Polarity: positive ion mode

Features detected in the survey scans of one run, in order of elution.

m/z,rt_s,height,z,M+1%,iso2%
633.574,1002,2.5e1,-,-,-
430.889,1002,2.3e1,-,-,-
578.524,1002,6.5e1,-,-,-
660.595,1002,5.1e1,-,-,-
524.487,1002,3.7e1,-,-,-
567.533,1002,3.3e1,-,-,-
600.493,1002,3.3e1,-,-,-
265.957,1003,5.4e1,-,-,-
614.524,1003,3.5e1,-,-,-
570.543,1003,3.2e1,-,-,-
215.124,1003,2.7e1,-,-,-
564.507,1003,6.5e1,-,-,-
548.478,1003,5.5e1,-,-,-
129.991,1003,2.9e1,-,-,-
668.584,1003,2.0e1,-,-,-
730.659,1003,1.3e1,-,-,-
401.915,1003,1.3e1,-,-,-
592.530,1004,6.6e1,-,-,-
552.515,1004,6.0e1,-,-,-
664.619,1004,4.5e1,-,-,-
588.503,1004,4.4e1,-,-,-
535.456,1004,2.4e1,-,-,-
639.616,1004,1.5e1,-,-,-
397.267,1004,1.4e1,-,-,-
634.574,1004,6.0e1,-,-,-
672.588,1004,3.7e1,-,-,-
572.482,1004,2.4e1,-,-,-
582.560,1005,6.1e1,-,-,-
596.569,1005,5.2e1,-,-,-
630.553,1005,4.3e1,-,-,-
565.506,1005,3.3e1,-,-,-
637.494,1005,2.0e1,-,-,-
681.555,1005,1.5e1,-,-,-
608.566,1005,7.2e1,-,-,-
359.208,1005,1.7e1,-,-,-
678.625,1006,4.5e1,-,-,-
589.505,1006,3.2e1,-,-,-
542.508,1006,2.3e1,-,-,-
570.448,1006,2.3e1,-,-,-
612.496,1006,1.9e1,-,-,-
401.907,1006,1.7e1,-,-,-
173.076,1006,1.3e1,-,-,-
582.546,1006,5.8e1,-,-,-
551.142,1006,4.4e1,-,-,-
265.951,1006,4.3e1,-,-,-
551.492,1006,3.0e1,-,-,-
665.631,1006,2.8e1,-,-,-
585.466,1006,2.1e1,-,-,-
597.581,1006,2.1e1,-,-,-
564.156,1007,4.2e1,-,-,-
567.522,1007,3.8e1,-,-,-
718.631,1007,2.9e1,-,-,-
553.507,1007,3.7e1,-,-,-
552.147,1007,3.4e1,-,-,-
700.621,1007,3.0e1,-,-,-
558.063,1007,2.2e1,-,-,-
559.057,1007,1.7e1,-,-,-
634.578,1008,7.0e1,-,-,-
550.141,1008,6.9e1,-,-,-
540.135,1008,6.6e1,-,-,-
590.523,1008,5.8e1,-,-,-
273.159,1008,4.5e1,-,-,-
593.546,1008,3.9e1,-,-,-
574.494,1008,3.5e1,-,-,-
698.593,1008,2.4e1,-,-,-
521.112,1008,2.2e1,-,-,-
482.442,1008,1.9e1,-,-,-
552.505,1008,5.9e1,-,-,-
519.111,1008,5.5e1,-,-,-
587.482,1008,2.4e1,-,-,-
578.529,1009,7.1e1,-,-,-
622.578,1009,5.7e1,-,-,-
610.584,1009,5.7e1,-,-,-
538.493,1009,5.7e1,-,-,-
630.537,1009,4.7e1,-,-,-
649.588,1009,3.6e1,-,-,-
663.620,1009,3.4e1,-,-,-
603.519,1009,3.2e1,-,-,-
510.475,1009,3.0e1,-,-,-
584.572,1009,2.6e1,-,-,-
721.520,1009,2.5e1,-,-,-
518.432,1009,2.4e1,-,-,-
533.441,1009,2.3e1,-,-,-
521.455,1009,2.3e1,-,-,-
821.481,1009,2.2e1,-,-,-
695.552,1009,1.8e1,-,-,-
545.306,1009,1.6e1,-,-,-
648.599,1009,5.2e1,-,-,-
623.576,1009,4.5e1,-,-,-
550.498,1010,5.8e1,-,-,-
548.485,1010,4.4e1,-,-,-
427.271,1010,4.2e1,-,-,-
526.507,1010,3.7e1,-,-,-
496.446,1010,3.1e1,-,-,-
182.185,1010,2.4e1,-,-,-
728.643,1010,1.6e1,-,-,-
514.490,1010,1.5e1,-,-,-
653.643,1010,1.4e1,-,-,-
632.570,1010,6.5e1,-,-,-
619.548,1010,3.7e1,-,-,-
522.465,1010,3.5e1,-,-,-
716.648,1010,3.3e1,-,-,-
691.649,1010,2.5e1,-,-,-
487.324,1010,2.3e1,-,-,-
625.480,1010,2.0e1,-,-,-
564.516,1011,6.2e1,-,-,-
596.567,1011,5.6e1,-,-,-
664.608,1011,5.4e1,-,-,-
265.955,1011,4.3e1,-,-,-
674.599,1011,4.1e1,-,-,-
553.518,1011,2.9e1,-,-,-
498.461,1011,1.6e1,-,-,-
568.539,1011,5.2e1,-,-,-
603.524,1011,3.2e1,-,-,-
626.516,1011,3.1e1,-,-,-
102.134,1011,2.5e1,-,-,-
718.663,1011,2.2e1,-,-,-
730.660,1011,1.4e1,-,-,-
636.596,1012,6.4e1,-,-,-
650.609,1012,6.2e1,-,-,-
624.590,1012,5.5e1,-,-,-
676.620,1012,4.8e1,-,-,-
144.987,1012,4.5e1,-,-,-
129.989,1012,3.1e1,-,-,-
566.522,1012,7.3e1,-,-,-
622.570,1012,5.6e1,-,-,-
575.491,1012,4.0e1,-,-,-
524.487,1012,3.7e1,-,-,-
229.136,1012,3.0e1,-,-,-
558.459,1012,2.6e1,-,-,-
492.437,1012,1.5e1,-,-,-
608.562,1013,7.2e1,-,-,-
536.485,1013,4.6e1,-,-,-
644.570,1013,4.5e1,-,-,-
600.492,1013,3.5e1,-,-,-
601.486,1013,2.8e1,-,-,-
515.342,1013,2.2e1,-,-,-
693.641,1013,2.0e1,-,-,-
528.510,1013,2.0e1,-,-,-
576.505,1013,5.5e1,-,-,-
582.549,1013,4.9e1,-,-,-
560.477,1013,3.5e1,-,-,-
520.447,1013,2.6e1,-,-,-
430.889,1013,2.6e1,-,-,-
588.507,1014,4.7e1,-,-,-
660.596,1014,4.6e1,1,68,-
144.984,1014,3.5e1,-,-,-
688.627,1014,3.4e1,-,-,-
559.453,1014,2.5e1,-,-,-
511.472,1014,1.8e1,-,-,-
401.921,1014,1.7e1,-,-,-
421.304,1014,1.6e1,-,-,-
671.574,1014,1.4e1,-,-,-
648.587,1014,6.5e1,-,-,-
633.552,1014,3.6e1,-,-,-
565.504,1014,3.1e1,-,-,-
627.523,1014,2.2e1,-,-,-
640.516,1014,1.6e1,-,-,-
265.958,1015,6.2e1,-,-,-
562.493,1015,5.0e1,-,-,-
658.580,1015,4.4e1,-,-,-
581.545,1015,3.9e1,-,-,-
540.510,1015,3.5e1,-,-,-
645.565,1015,2.7e1,-,-,-
215.123,1015,2.7e1,-,-,-
561.477,1015,2.6e1,-,-,-
631.534,1015,2.3e1,-,-,-
694.634,1015,2.3e1,-,-,-
226.948,1015,5.9e1,-,-,-
593.531,1015,3.5e1,-,-,-
716.649,1015,2.9e1,-,-,-
650.591,1016,5.4e1,-,-,-
621.576,1016,4.3e1,-,-,-
391.267,1016,3.3e1,-,-,-
702.628,1016,3.2e1,-,-,-
651.585,1016,3.1e1,-,-,-
663.621,1016,2.7e1,-,-,-
362.913,1016,2.6e1,-,-,-
482.440,1016,2.2e1,-,-,-
469.892,1016,1.7e1,-,-,-
552.509,1016,6.6e1,1,45,-
664.620,1016,5.9e1,-,-,-
674.607,1016,3.9e1,-,-,-
704.646,1016,2.5e1,-,-,-
732.664,1016,1.5e1,-,-,-
609.567,1017,4.1e1,-,-,-
158.967,1017,3.5e1,-,-,-
578.527,1017,6.8e1,-,-,-
414.242,1017,3.0e1,-,-,-
419.296,1017,2.4e1,-,-,-
593.377,1018,3.0e1,-,-,-
587.487,1018,2.5e1,-,-,-
952.512,1018,3.0e1,-,-,-
146.984,1018,2.7e1,-,-,-
531.430,1018,1.4e1,-,-,-
229.194,1019,3.8e1,-,-,-
557.433,1019,1.8e1,-,-,-
342.037,1019,7.5e1,-,-,-
221.170,1019,2.4e1,-,-,-
647.404,1019,1.5e1,-,-,-
254.240,1020,6.0e1,-,-,-
962.497,1020,5.5e1,-,-,-
175.144,1020,4.0e1,-,-,-
212.192,1020,3.8e1,-,-,-
296.284,1020,2.1e1,-,-,-
149.028,1020,1.5e1,-,-,-
392.293,1020,7.0e1,-,-,-
649.607,1020,6.8e1,-,-,-
240.229,1020,5.5e1,-,-,-
576.501,1020,4.3e1,-,-,-
505.407,1020,1.5e1,-,-,-
431.301,1021,3.3e1,-,-,-
1066.486,1021,2.3e1,-,-,-
249.163,1021,3.3e1,-,-,-
779.426,1021,1.8e1,-,-,-
617.529,1022,3.1e1,-,-,-
391.270,1022,2.5e1,-,-,-
622.418,1022,2.1e1,-,-,-
589.499,1022,4.4e1,-,-,-
821.484,1022,2.3e1,-,-,-
1067.489,1022,1.8e1,-,-,-
590.518,1023,7.2e1,-,-,-
582.555,1023,5.9e1,-,-,-
1027.471,1023,5.8e1,1,70,-
894.429,1023,4.4e1,-,-,-
443.299,1023,3.1e1,-,-,-
229.133,1023,3.0e1,-,-,-
915.384,1023,2.6e1,-,-,-
854.392,1023,2.3e1,-,-,-
619.552,1023,3.4e1,-,-,-
569.552,1023,2.9e1,-,-,-
523.461,1023,2.6e1,-,-,-
514.488,1023,2.0e1,-,-,-
484.450,1023,1.8e1,-,-,-
413.252,1024,6.0e1,-,-,-
553.508,1024,3.9e1,-,-,-
565.512,1024,3.7e1,-,-,-
597.569,1024,3.0e1,-,-,-
182.189,1024,2.9e1,-,-,-
679.653,1024,2.7e1,-,-,-
612.598,1024,2.3e1,-,-,-
967.453,1024,2.0e1,-,-,-
650.604,1024,7.5e1,-,-,-
566.521,1024,7.4e1,-,-,-
670.579,1024,4.2e1,-,-,-
700.604,1024,3.3e1,-,-,-
487.335,1024,3.2e1,-,-,-
689.620,1024,2.6e1,-,-,-
186.146,1024,2.1e1,-,-,-
710.579,1024,2.0e1,-,-,-
895.435,1024,1.7e1,-,-,-
544.447,1024,1.6e1,-,-,-
853.386,1025,7.1e1,-,-,-
538.503,1025,5.6e1,-,-,-
581.528,1025,5.4e1,-,-,-
273.155,1025,4.3e1,-,-,-
510.465,1025,3.3e1,-,-,-
480.416,1025,2.8e1,-,-,-
506.443,1025,2.6e1,-,-,-
532.450,1025,2.5e1,-,-,-
720.659,1025,2.4e1,-,-,-
413.246,1025,6.8e1,-,-,-
560.478,1025,3.9e1,-,-,-
129.992,1025,3.7e1,-,-,-
146.981,1025,2.8e1,-,-,-
102.135,1025,2.8e1,-,-,-
124.091,1025,1.3e1,-,-,-
443.292,1026,4.0e1,-,-,-
229.141,1026,3.9e1,-,-,-
716.653,1026,3.7e1,-,-,-
625.588,1026,3.3e1,-,-,-
520.451,1026,3.0e1,-,-,-
615.513,1026,2.6e1,-,-,-
1103.637,1026,2.5e1,1,109,-
642.553,1027,4.1e1,-,-,-
229.136,1027,4.0e1,-,-,-
304.961,1027,2.3e1,-,-,-
596.570,1027,7.5e1,-,-,-
623.581,1027,5.1e1,-,-,-
598.606,1027,2.1e1,-,-,-
867.358,1027,1.8e1,-,-,-
617.530,1028,4.1e1,-,-,-
577.511,1028,3.8e1,-,-,-
894.412,1028,3.1e1,-,-,-
685.159,1028,2.8e1,-,-,-
575.382,1028,2.8e1,-,-,-
686.153,1028,2.7e1,-,-,-
399.298,1028,2.5e1,-,-,-
720.690,1028,2.4e1,-,-,-
504.424,1028,1.7e1,-,-,-
827.336,1028,1.7e1,-,-,-
688.610,1028,6.1e1,-,-,-
702.636,1028,4.6e1,-,-,-
635.586,1028,4.5e1,-,-,-
663.625,1028,4.1e1,-,-,-
518.440,1028,1.7e1,-,-,-
676.621,1029,6.5e1,1,50,-
534.464,1029,3.8e1,-,-,-
934.450,1029,3.6e1,-,-,-
512.479,1029,3.6e1,-,-,-
496.455,1029,3.2e1,-,-,-
558.460,1029,3.0e1,-,-,-
511.469,1029,2.0e1,-,-,-
740.630,1029,1.5e1,-,-,-
660.593,1029,6.5e1,1,63,-
684.164,1029,6.0e1,-,-,-
581.550,1029,5.6e1,-,-,-
593.539,1029,4.8e1,-,-,-
549.469,1029,3.0e1,-,-,-
728.651,1029,2.5e1,-,-,-
539.507,1029,2.4e1,-,-,-
699.173,1029,2.1e1,-,-,-
514.504,1029,1.9e1,-,-,-
690.119,1029,1.7e1,-,-,-
646.581,1030,7.1e1,-,-,-
644.563,1030,6.4e1,-,-,-
535.463,1030,3.3e1,-,-,-
631.552,1030,3.3e1,-,-,-
487.342,1030,2.7e1,-,-,-
612.614,1030,1.9e1,-,-,-
550.496,1030,7.2e1,-,-,-
642.546,1030,4.6e1,-,-,-
665.619,1030,4.1e1,-,-,-
853.394,1030,3.6e1,-,-,-
508.444,1030,3.4e1,-,-,-
718.648,1030,3.4e1,-,-,-
860.534,1030,2.5e1,-,-,-
554.524,1031,6.7e1,-,-,-
536.483,1031,5.7e1,-,-,-
589.510,1031,3.8e1,-,-,-
689.614,1031,3.6e1,-,-,-
362.911,1031,3.3e1,-,-,-
566.842,1031,2.4e1,-,-,-
506.435,1031,2.3e1,-,-,-
564.510,1032,7.5e1,-,-,-
649.598,1032,5.8e1,-,-,-
619.554,1032,4.6e1,-,-,-
661.606,1032,3.8e1,-,-,-
520.451,1032,3.6e1,-,-,-
304.964,1032,2.8e1,-,-,-
537.886,1032,1.6e1,-,-,-
265.953,1032,7.4e1,-,-,-
652.608,1032,7.4e1,-,-,-
574.479,1032,4.6e1,-,-,-
704.650,1032,4.1e1,-,-,-
859.536,1032,3.6e1,-,-,-
215.125,1032,3.1e1,-,-,-
616.538,1033,6.6e1,-,-,-
605.536,1033,5.4e1,-,-,-
548.479,1033,5.4e1,-,-,-
692.636,1033,4.8e1,-,-,-
586.493,1033,4.4e1,-,-,-
469.894,1033,3.2e1,-,-,-
703.630,1033,3.2e1,-,-,-
619.418,1033,3.1e1,-,-,-
326.864,1033,1.9e1,-,-,-
538.494,1033,6.5e1,-,-,-
680.640,1033,5.2e1,-,-,-
487.337,1033,3.9e1,1,39,-
598.592,1033,3.1e1,-,-,-
186.149,1033,2.5e1,-,-,-
573.471,1033,2.3e1,-,-,-
643.558,1033,2.3e1,-,-,-
734.723,1033,2.3e1,-,-,-
519.434,1033,1.9e1,-,-,-
693.663,1033,1.8e1,-,-,-
470.447,1033,1.8e1,-,-,-
478.425,1033,1.4e1,-,-,-
646.584,1034,6.7e1,-,-,-
538.505,1034,6.0e1,-,-,-
579.523,1034,5.1e1,-,-,-
577.503,1034,4.8e1,-,-,-
675.608,1034,3.8e1,-,-,-
537.494,1034,3.4e1,-,-,-
494.441,1034,2.7e1,-,-,-
498.466,1034,2.3e1,-,-,-
518.434,1034,2.2e1,-,-,-
265.957,1034,6.9e1,-,-,-
576.511,1034,6.7e1,-,-,-
591.520,1034,6.1e1,-,-,-
567.532,1034,5.3e1,-,-,-
522.472,1034,5.0e1,-,-,-
526.500,1034,4.8e1,-,-,-
647.569,1034,4.2e1,-,-,-
637.600,1034,3.6e1,-,-,-
146.985,1034,3.2e1,-,-,-
667.640,1034,3.1e1,-,-,-
182.187,1034,3.0e1,-,-,-
494.431,1034,2.0e1,-,-,-
574.486,1035,5.0e1,-,-,-
551.486,1035,3.7e1,-,-,-
554.395,1035,1.8e1,-,-,-
644.555,1035,6.0e1,-,-,-
581.548,1035,5.2e1,-,-,-
603.516,1035,4.6e1,-,-,-
512.486,1035,3.6e1,-,-,-
670.581,1035,3.5e1,-,-,-
508.453,1035,3.3e1,-,-,-
575.365,1035,2.2e1,-,-,-
707.667,1035,1.9e1,-,-,-
